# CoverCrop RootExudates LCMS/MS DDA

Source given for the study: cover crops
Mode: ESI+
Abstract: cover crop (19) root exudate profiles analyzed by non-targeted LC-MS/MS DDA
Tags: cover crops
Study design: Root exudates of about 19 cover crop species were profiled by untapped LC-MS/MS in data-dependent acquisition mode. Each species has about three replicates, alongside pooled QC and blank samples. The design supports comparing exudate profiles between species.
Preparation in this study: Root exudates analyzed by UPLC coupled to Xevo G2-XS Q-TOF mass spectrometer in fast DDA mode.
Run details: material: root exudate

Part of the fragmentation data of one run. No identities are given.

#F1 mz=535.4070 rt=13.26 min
   peak_mz     I(rel)
   525.326         85
   517.247        123
   496.179        102
   495.273        140
   494.251        999
   490.355         80
   471.484         80
   456.252        102
   445.400         85
   373.233        207
   373.219         80
   368.163         89
   347.188         89
   318.241         93
   308.302         85
   293.214        106
   292.200         93
   279.234         89
   279.211        127
   263.107        106
   224.933         76
   218.115         97
   210.141         76
   168.028        140
   167.102         80
   156.036        102
   123.119         85
    97.102         76

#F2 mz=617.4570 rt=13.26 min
   peak_mz     I(rel)
   617.462        999
   599.531        104
   576.412        164
   571.528        134
   559.468        104
   557.423        114
   517.436        129
   507.451         99
   503.458        129
   491.000         89
   475.375         99
   467.428         99
   446.365        119
   427.349        109
   417.386        154
   405.329         89
   389.039        139
   355.215        119
   316.265        124
   305.173         94
   295.143        203
   278.208         89
   278.181        129
   229.075         99
   219.176         99
   213.144        327
   159.115        179
   133.088        104

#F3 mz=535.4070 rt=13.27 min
   peak_mz     I(rel)
   533.599        220
   498.372        318
   496.243        220
   495.563        305
   495.258        999
   494.254        794
   494.238        635
   458.452        256
   447.341        281
   323.330        220
   290.085        342
   266.185        244
   247.043        366
   223.093        269
   177.161        220
   144.103        269
   143.121        244
   121.065        427
   109.094        232
   107.965        293

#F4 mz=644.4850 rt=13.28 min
   peak_mz     I(rel)
   644.493        913
   627.382        413
   625.530        430
   605.406        689
   595.467        396
   586.461        379
   585.479        775
   585.448        344
   583.549        413
   558.358        413
   500.423        689
   490.446        999
   459.374        344
   459.274        379
   376.222        482
   363.172        413
   342.240        362
   323.240        603
   294.193        362
   287.092        465
   277.149        517
   248.008        379
   233.122        344
   212.123        344
   135.081        344
   133.088        362
   125.131        379
    89.065        500

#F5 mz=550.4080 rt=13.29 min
   peak_mz     I(rel)
   550.411        620
   534.086        568
   533.488        310
   510.728        345
   506.489        310
   505.413        999
   495.271        551
   493.224        310
   480.142        362
   456.202        414
   313.295        345
   299.298        362
   296.270        689
   282.284        345
   281.286        345
   257.158        517
   234.146        482
   205.136        327
   195.140        448
   152.104        327
   147.122        379
   137.123        482
   121.102        741

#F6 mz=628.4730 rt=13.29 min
   peak_mz     I(rel)
   628.473        994
   587.431        250
   583.518        416
   571.460        291
   568.506        430
   568.485        319
   567.460        333
   543.806        277
   469.326        347
   452.222        319
   449.962        347
   428.166        250
   416.277        250
   415.267        277
   406.117        999
   354.209        250
   333.281        277
   323.120        361
   321.245        264
   318.104        361
   304.234        291
   303.200        430
   251.099        347
   191.011        250
   151.076        264
   147.121        416
   133.090        569
    89.059        250

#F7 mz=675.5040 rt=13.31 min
   peak_mz     I(rel)
   657.541        454
   639.535        247
   630.531        999
   616.541        272
   616.469        247
   605.509        324
   605.399        247
   588.335        467
   587.511        299
   551.498        272
   544.414        584
   475.412        493
   447.256        324
   418.311        428
   407.299        428
   373.162        247
   333.231        299
   316.135        311
   266.980        260
   265.178        234
   235.148        234
   223.156        272
   222.023        234
   181.132        272
   179.071        350
   178.173        493
   133.101        247
    79.049        441

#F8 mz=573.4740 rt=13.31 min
   peak_mz     I(rel)
   573.483        999
   555.490         27
   533.403         29
   533.344         23
   528.347         28
   513.429         26
   492.253         26
   484.247         24
   471.461         39
   459.257         56
   443.156         25
   395.181         24
   389.296         26
   350.216         29
   313.173         21
   307.195         30
   301.950         31
   291.194         39
   277.130         23
   271.180         28
   269.232         25
   213.116         42
   184.102         37
   179.069         23
   161.133         37
   146.145         25
   111.123         30
    95.081         26

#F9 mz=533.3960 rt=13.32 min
   peak_mz     I(rel)
   499.314        840
   494.266        999
   493.366        472
   493.354        545
   493.335        500
   492.363        704
   488.473        454
   476.456        409
   452.277        454
   433.340        659
   419.315        545
   395.328        568
   361.314        432
   335.209        409
   321.272        409
   314.670        432
   310.242        500
   275.269        454
   249.152        545
   247.080        409
   233.187        432
   211.145        613
   203.070        522
   131.070        545
    98.991        545

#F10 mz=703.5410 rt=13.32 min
   peak_mz     I(rel)
   703.532        999
   686.463        137
   662.975        103
   647.439         69
   609.488         74
   607.366         69
   603.537         66
   601.524         66
   543.512         69
   539.298         77
   531.350         89
   500.345        106
   494.407         94
   489.370         77
   475.330        155
   453.249         74
   431.101        135
   418.406         77
   382.238        137
   369.348         97
   357.091        109
   291.191         69
   285.164        123
   285.100         97
   251.133         77
   247.101         69
   211.089         66
   123.120         83

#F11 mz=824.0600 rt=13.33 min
   peak_mz     I(rel)
   824.062        999
   781.532        101
   768.195         60
   740.453         55
   710.841         63
   694.439         63
   638.254         55
   638.073         98
   625.039         49
   606.410         65
   499.476         76
   377.308         52
   361.172         68
   325.251         82
   233.174         55
   214.155         57
   177.106         49
   175.072         55
   139.089         63
   135.125         55
   101.095         57

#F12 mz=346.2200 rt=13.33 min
   peak_mz     I(rel)
   346.217        328
   310.235        295
   305.211        999
   304.178        966
   279.233        295
   274.164        426
   272.209        426
   265.151        295
   249.162        295
   247.127        311
   227.174        508
   218.868        426
   151.155        409
   133.107        508
   127.006        344
   121.060        295
   107.084        295

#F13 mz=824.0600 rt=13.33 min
   peak_mz     I(rel)
   824.059        999
   811.781         32
   777.542         32
   770.531         30
   766.560         30
   762.657         49
   748.917         62
   694.542         36
   628.314         30
   608.016         30
   591.510         65
   551.491         32
   546.482         30
   539.448         36
   485.453         30
   477.485         32
   470.043         30
   449.228         30
   439.380         49
   429.338         73
   337.271         33
   305.333         62
   259.086         32
   231.089         29
   227.137         41
   114.066         38
    95.092         29
    95.083         32

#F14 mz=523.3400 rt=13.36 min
   peak_mz     I(rel)
   482.352        537
   478.363        444
   472.332        648
   467.303        370
   440.954        426
   439.201        388
   431.291        370
   423.020        758
   383.349        388
   381.261        463
   367.797        370
   291.178        333
   283.169        388
   257.246        333
   227.078        370
   218.136        407
   179.190        999
   177.109        685
   165.180        758
   151.140        463
   137.132        962
   136.162        610
   112.120        648
   109.098        352
    85.059        352
    81.067        388

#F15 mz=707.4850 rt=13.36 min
   peak_mz     I(rel)
   707.481        999
   671.605         62
   667.462         70
   663.487        201
   625.317         73
   622.417         89
   618.562         79
   616.415         68
   607.398        119
   585.548         87
   563.512        103
   561.443         57
   551.327         57
   537.458         60
   536.420         76
   451.338        133
   442.300         65
   424.419         65
   388.214         79
   357.067         57
   304.235        103
   297.056        100
   289.153         68
   289.131        122
   270.242         62
   255.158         57
   241.057         68
   117.093         62

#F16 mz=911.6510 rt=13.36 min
   peak_mz     I(rel)
   911.644        154
   883.668         48
   848.567         60
   812.367         40
   786.516         40
   763.532         60
   749.499         54
   716.541         44
   691.566         40
   678.437         42
   618.389         91
   584.492         46
   526.381         92
   505.475         64
   494.361        218
   493.350        999
   443.709         64
   442.326         40
   441.306        222
   322.091         48
   302.712         48
   229.142         89
   228.204        108
   227.200        143
   175.137         48
    74.101         48

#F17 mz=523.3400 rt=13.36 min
   peak_mz     I(rel)
   483.458        999
   483.153        315
   468.334        328
   459.458        274
   417.041        342
   400.801        287
   365.349        274
   311.195        547
   308.236        274
   307.108        287
   259.194        301
   244.212        260
   236.045        315
   221.227        274
   219.211        246
   176.117        643
   169.122        274
   159.071        246
   145.130        315
   138.091        424
   133.092        260
   123.118        684
   113.093        438
   109.103        274
   100.106        260
    91.053        246
    89.057        492
    81.069        246

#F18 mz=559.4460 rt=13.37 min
   peak_mz     I(rel)
   541.457        825
   523.178        890
   517.443        543
   504.333        434
   501.293        825
   499.398        413
   497.505        999
   481.410        543
   471.454        456
   470.398        434
   433.169        434
   431.359        456
   423.223        586
   377.269        434
   374.122        608
   361.310        456
   318.149        478
   309.010        651
   295.187        543
   266.192        434
   247.210        543
   221.120        478
   205.160        738
   170.090        413
   123.080        521
   121.100        391
   101.098        413
    95.085        434

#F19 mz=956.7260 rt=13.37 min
   peak_mz     I(rel)
   956.718        999
   948.158         47
   939.796         45
   939.592         66
   938.670        103
   930.003         96
   912.435         47
   890.673         45
   689.460         49
   661.511         87
   591.471         52
   521.422         45
   393.206         47
   292.192         45
   291.213         56
   283.296         56
   249.816         70
   227.203         56
   197.144         59
   167.152         89

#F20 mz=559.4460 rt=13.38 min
   peak_mz     I(rel)
   543.459        231
   542.468        999
   542.283        548
   523.252        353
   519.312        329
   513.431        280
   497.457        244
   493.992        244
   492.003        353
   477.340        402
   461.023        219
   456.379        219
   435.349        219
   339.968        219
   291.155        244
   286.244        402
   286.155        280
   281.256        353
   195.092        219
   132.088        402
   123.081        256
   119.957        256
    97.100        219

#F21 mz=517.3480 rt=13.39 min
   peak_mz     I(rel)
   517.342        590
   476.405        190
   473.456        171
   473.172        171
   471.355        371
   461.340        314
   434.262        228
   428.978        171
   403.356        285
   391.304        438
   379.306        200
   374.121        999
   363.280        342
   331.347        171
   318.226        209
   315.258        181
   311.666        171
   308.118        314
   293.246        171
   261.139        228
   205.139        171
   183.187        266
   123.116        238
   111.119        276
    79.054        238

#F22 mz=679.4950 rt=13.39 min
   peak_mz     I(rel)
   661.505        182
   635.371        227
   632.106        209
   608.329        999
   599.531        218
   599.514        380
   579.550        254
   577.947        245
   483.361        173
   452.368        191
   417.401        163
   397.248        218
   393.298        163
   392.303        327
   356.953        200
   337.289        173
   313.195        182
   312.179        163
   296.256        182
   285.194        300
   281.269        445
   239.124        163
   233.174        173
   166.055        163
   165.056        209
   151.067        163
   123.111        182
   123.086        418

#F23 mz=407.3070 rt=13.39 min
   peak_mz     I(rel)
   407.303        753
   380.064        350
   371.363        491
   357.381        736
   331.012        350
   307.116        473
   299.264        403
   290.149        368
   284.291        368
   273.269        421
   261.272        999
   251.138        386
   229.118        403
   217.200        421
   215.109        753
   205.189        999
   187.148        455
   179.191        613
   175.145        368
   161.137        473
   137.130        368
   133.102        350
   125.132        350
   123.120        649
   121.102        455
    95.090        757
    95.084        616
    81.069        684

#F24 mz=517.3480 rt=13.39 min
   peak_mz     I(rel)
   510.099        666
   501.447        766
   364.173        599
   335.194        699
   311.171        933
   284.144        799
   265.219        666
   183.121        799
   110.108        733
   100.110        999
    95.086        633
    74.102        633

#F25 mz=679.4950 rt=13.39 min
   peak_mz     I(rel)
   677.439        257
   662.430        300
   643.520        271
   615.572        343
   605.197        314
   579.435        328
   571.469        514
   538.502        357
   491.362        257
   476.191        357
   473.651        300
   461.342        357
   407.329        343
   407.315        271
   361.229        271
   309.248        257
   279.093        257
   277.212        257
   233.179        999
   226.103        343
   211.170        257
   183.138        257
   153.128        314
   111.118        371

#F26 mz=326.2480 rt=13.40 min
   peak_mz     I(rel)
   311.180        634
   294.142        384
   286.090        365
   285.100        749
   281.047        346
   273.108        365
   272.290        999
   269.107        423
   262.245        346
   252.937        365
   244.153        346
   241.092        384
   240.112        346
   203.113        615
   199.133        346
   186.140        423
   178.012        384
   161.087        672
   156.994        404
   130.121        538
   111.046        634

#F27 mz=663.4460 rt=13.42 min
   peak_mz     I(rel)
   646.602        400
   623.548        466
   618.517        400
   612.475        493
   609.590        320
   607.378        360
   601.534        293
   601.492        280
   580.975        293
   534.163        612
   533.474        373
   533.447        333
   502.437        306
   496.279        745
   495.281        280
   489.353        320
   477.262        280
   468.491        346
   440.395        999
   427.196        280
   417.333        333
   415.278        333
   408.072        493
   361.299        280
   293.190        386
   280.261        266
   269.144        959
   191.154        466

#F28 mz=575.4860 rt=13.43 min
   peak_mz     I(rel)
   566.360        403
   558.535        613
   557.510        371
   534.371        403
   529.506        290
   516.453        355
   515.434        999
   514.456        306
   472.459        403
   461.393        387
   433.398        725
   401.382        355
   390.239        290
   353.707        403
   350.218        419
   280.207        758
   278.143        339
   273.273        290
   217.079        306
   215.108        387
   206.123        322
   191.194        887
   183.175        322
   177.161        419
   171.093        290
   167.075        451
   133.106        403
    55.049        290

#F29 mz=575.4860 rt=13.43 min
   peak_mz     I(rel)
   557.454        450
   549.272        899
   534.978        574
   513.446        450
   503.399        450
   487.414        475
   449.358        549
   418.374        450
   416.389        674
   415.040        475
   413.173        649
   404.330        524
   372.229        450
   340.055        574
   315.170        999
   217.195        874
   205.158        450
   195.135        599
   191.108        500
   181.069        649
   151.078        824
   123.041        599
   100.111        450

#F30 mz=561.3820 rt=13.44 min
   peak_mz     I(rel)
   523.309        274
   515.436        452
   501.411        260
   501.389        260
   499.452        315
   481.438        411
   459.338        328
   407.376        411
   395.209        260
   391.333        986
   356.853        287
   350.257        548
   309.164        287
   280.266        246
   262.257        342
   259.085        425
   257.158        753
   245.231        246
   227.210        342
   224.134        246
   221.126        287
   175.147        328
   163.143        274
   160.120        287
   123.124        999
   123.115        246
   115.077        328
    89.061        274

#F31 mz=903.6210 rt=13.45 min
   peak_mz     I(rel)
   886.658        999
   875.543        315
   863.329        276
   845.611        368
   841.528        289
   787.826        276
   723.976        276
   705.534        289
   682.687        605
   671.156        276
   659.490        263
   629.414        276
   621.757        342
   618.476        263
   613.261        394
   606.469        263
   562.201        407
   463.753        302
   310.287        276
   287.200        263
   283.246        394
   281.139        394
   233.917        276
   201.145        263
   170.088        263
   157.123        289
   151.114        263
    88.078        276

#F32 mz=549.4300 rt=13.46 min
   peak_mz     I(rel)
   514.093        448
   513.439        530
   508.478        387
   508.314        510
   505.421        571
   475.386        836
   432.434        530
   391.124        489
   372.209        489
   365.115        428
   351.244        367
   349.262        489
   293.212        551
   277.255        387
   276.226        408
   274.194        999
   221.027        428
   217.124        469
   205.194        387
   201.010        836
   193.121        448
   180.006        489
   135.122        571
   131.107        408
   125.128        387
   111.082        367
    98.097        551

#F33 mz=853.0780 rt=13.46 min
   peak_mz     I(rel)
   853.087        999
   835.664        152
   825.254        239
   808.445        145
   797.573        152
   774.497        174
   745.642        152
   646.548        130
   609.463        152
   604.453        138
   575.442        297
   561.368        181
   554.262        203
   521.473        130
   517.464        159
   381.325        138
   291.216        152
   223.132        196
   221.124        130
   207.185        239
   186.113        152
   161.116        225
    74.096        174

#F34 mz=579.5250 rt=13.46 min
   peak_mz     I(rel)
   576.185        106
   561.565        140
   433.257        127
   352.225        119
   341.325        421
   341.311        152
   327.346        174
   324.291        999
   323.302        825
   313.294        271
   311.319        186
   310.308        330
   308.302        262
   299.314        326
   299.297        161
   296.251        178
   295.280        411
   283.297        114
   282.299        269
   282.287        640
   282.271        397
   281.302        493
   281.289        162
   249.065        106
   222.088        140
   209.153        106
   115.082        102
    95.090        106

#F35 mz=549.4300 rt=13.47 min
   peak_mz     I(rel)
   532.297        486
   514.420        486
   509.346        567
   509.252        486
   504.335        540
   486.244        729
   470.336        486
   463.087        540
   449.215        567
   423.358        486
   421.374        540
   379.281        540
   351.238        567
   279.280        540
   253.158        864
   251.097        540
   212.199        999
   181.117        486
   137.130        567
   125.136        486
   109.101        756
    73.045        811

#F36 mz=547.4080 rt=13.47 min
   peak_mz     I(rel)
   530.938        514
   500.496        999
   489.358        543
   475.417        770
   459.456        971
   435.399        657
   367.232        571
   346.366        685
   332.135        628
   312.284        600
   307.196        713
   217.195        685
   210.189        600
   207.165        628
   207.098        713
   165.018        571
   151.150        571
   151.091        885
   147.119        571
   136.123        999
   113.060        685

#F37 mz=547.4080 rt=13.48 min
   peak_mz     I(rel)
   547.401        365
   529.454        404
   529.194        577
   511.309        769
   507.283        999
   479.182        538
   475.727        365
   432.335        577
   431.389        461
   427.362        923
   377.211        673
   346.904        577
   305.141        346
   301.180        423
   215.146        923
   151.101        404
   135.129        673
   133.088        461
   125.137        365

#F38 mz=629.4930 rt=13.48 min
   peak_mz     I(rel)
   611.568        253
   588.454        397
   585.539        229
   572.481        217
   567.518        217
   549.891        325
   542.405        866
   459.274        217
   417.387        265
   417.256        265
   403.364        361
   386.292        481
   384.334        325
   362.342        253
   353.238        589
   333.286        217
   316.121        301
   275.129        217
   257.138        301
   250.175        217
   235.211        349
   221.136        241
   186.125        241
   133.089        229
   133.081        241
   115.080        241
    89.063        999

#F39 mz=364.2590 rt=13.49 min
   peak_mz     I(rel)
   364.256        218
   347.176        207
   323.271        253
   323.007        287
   322.146        230
   282.271        299
   277.141        471
   263.127        207
   260.084        230
   254.158        413
   186.116        402
   179.088        666
   155.090        276
   118.071        207
    98.982        230
    89.066        999

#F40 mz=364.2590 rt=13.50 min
   peak_mz     I(rel)
   321.307        768
   289.180        461
   280.149        512
   251.166        461
   247.131        461
   235.101        538
   223.103        794
   221.084        999
   175.067        666
   168.088        461
   165.053        487
   163.072        589
   154.073        538
   121.093        461

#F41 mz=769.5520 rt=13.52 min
   peak_mz     I(rel)
   769.541        999
   711.484        268
   645.598        231
   640.391        426
   617.519        256
   613.319        268
   505.350        621
   483.397        256
   482.397        341
   463.457        243
   448.293        329
   411.306        243
   390.251        256
   389.240        231
   375.220        243
   315.309        256
   291.170        243
   273.182        304
   244.156        317
   237.149        256
   215.146        329
   177.120        256
   169.087        292
   163.146        304
   157.121        231
   157.100        231
   122.918        243
   109.099        292

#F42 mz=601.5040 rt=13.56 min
   peak_mz     I(rel)
   598.889        483
   590.030        366
   583.532        300
   564.482        416
   561.407        400
   542.449        300
   541.498        466
   532.931        316
   530.391        300
   518.358        433
   508.095        383
   472.383        300
   393.207        416
   372.346        999
   371.228        350
   359.285        416
   353.207        300
   275.243        433
   230.047        300
   179.068        300
   135.100        750
   129.017        366
   123.083        500
   113.097        300
    95.085        300

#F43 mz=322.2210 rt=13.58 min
   peak_mz     I(rel)
   316.070        538
   307.213        365
   305.134        557
   286.258        461
   282.061        692
   281.228        404
   281.128        384
   281.060        404
   266.227        365
   265.029        999
   265.013        384
   237.135        423
   237.109        365
   235.119        500
   211.126        384
   150.027        365
   125.133        346
    78.985        404

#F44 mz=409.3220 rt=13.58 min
   peak_mz     I(rel)
   372.328        460
   369.231        480
   359.375        999
   328.257        460
   327.079        579
   278.173        420
   275.273        420
   261.256        500
   235.242        420
   211.154        500
   201.128        400
   196.948        420
   181.044        440
   171.122        500
   159.113        400
   152.150        400
   150.129        420
   149.135        480
   149.125        400
   145.102        400
   143.051        579
   137.136        486
   123.122        639
   116.057        460
   109.103        480
    97.099        400
    81.073        839
    78.985        480

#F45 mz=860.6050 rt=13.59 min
   peak_mz     I(rel)
   860.612        999
   843.661        505
   843.617        404
   838.074        404
   781.672        364
   765.538        445
   761.544        384
   743.672        445
   725.490        485
   687.617        364
   686.548        404
   562.395        707
   442.391        667
   422.262        424
   391.307        364
   381.216        586
   367.179        424
   305.173        404
   240.078        364
   223.134        384

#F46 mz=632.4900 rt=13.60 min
   peak_mz     I(rel)
   615.529        481
   615.469        444
   614.504        833
   571.501        796
   555.458        351
   551.392        407
   543.501        351
   533.348        333
   526.356        999
   523.450        703
   519.441        481
   463.381        333
   426.418        370
   417.268        481
   372.232        777
   317.239        389
   305.278        666
   278.213        370
   233.155        333
   185.124        370
   165.125        370
   164.128        814
   131.077        500
   124.084        351
   107.088        444
   100.111        407
    86.104        333

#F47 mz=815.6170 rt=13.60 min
   peak_mz     I(rel)
   779.713        630
   769.495        999
   755.642        400
   731.601        907
   697.626        338
   650.567        292
   629.516        323
   596.317        353
   571.442        400
   558.407        369
   527.351        599
   463.428        277
   447.338        277
   385.779        277
   355.087        554
   355.063        277
   350.125        277
   327.247        323
   281.047        584
   240.198        430
   186.121        461
   129.050        277

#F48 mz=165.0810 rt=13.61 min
   peak_mz     I(rel)
   150.034        202
   125.072         74
   124.088        999
   121.065         57
   115.054         63
   107.064        245
   105.062         51
   103.060        162
   103.055        108
    92.046         54
    83.060         51

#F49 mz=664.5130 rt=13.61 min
   peak_mz     I(rel)
   664.519         46
   648.014         46
   619.463         54
   619.392         41
   608.398        107
   588.256         58
   569.352         52
   547.472         50
   519.385        141
   496.266         43
   349.224         50
   289.193         41
   271.228         56
   228.202        184
   227.200        999
   215.141         81
   111.123         56

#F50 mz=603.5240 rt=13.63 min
   peak_mz     I(rel)
   586.568        461
   585.523        999
   585.437        538
   585.189        615
   561.528        589
   561.277        615
   543.476        512
   543.439        512
   541.483        563
   521.498        999
   474.492        487
   448.280        512
   431.394        922
   430.865        512
   339.321        487
   249.228        538
   239.150        512
   205.095        563
   165.051        896
   159.112        487
   117.961        871
    90.063        512
    87.961        589

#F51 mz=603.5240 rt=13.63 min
   peak_mz     I(rel)
   587.543        559
   585.526        779
   585.501        525
   576.278        322
   559.450        406
   557.589        406
   552.449        389
   512.457        626
   506.456        372
   499.341        372
   477.946        423
   456.411        423
   451.331        389
   417.136        457
   409.070        339
   391.310        999
   365.243        356
   362.171        322
   349.252        322
   290.288        305
   265.234        322
   260.235        356
   229.194        305
   207.141        339
   152.064        322
   123.118        322
   117.095        643
   100.113        339
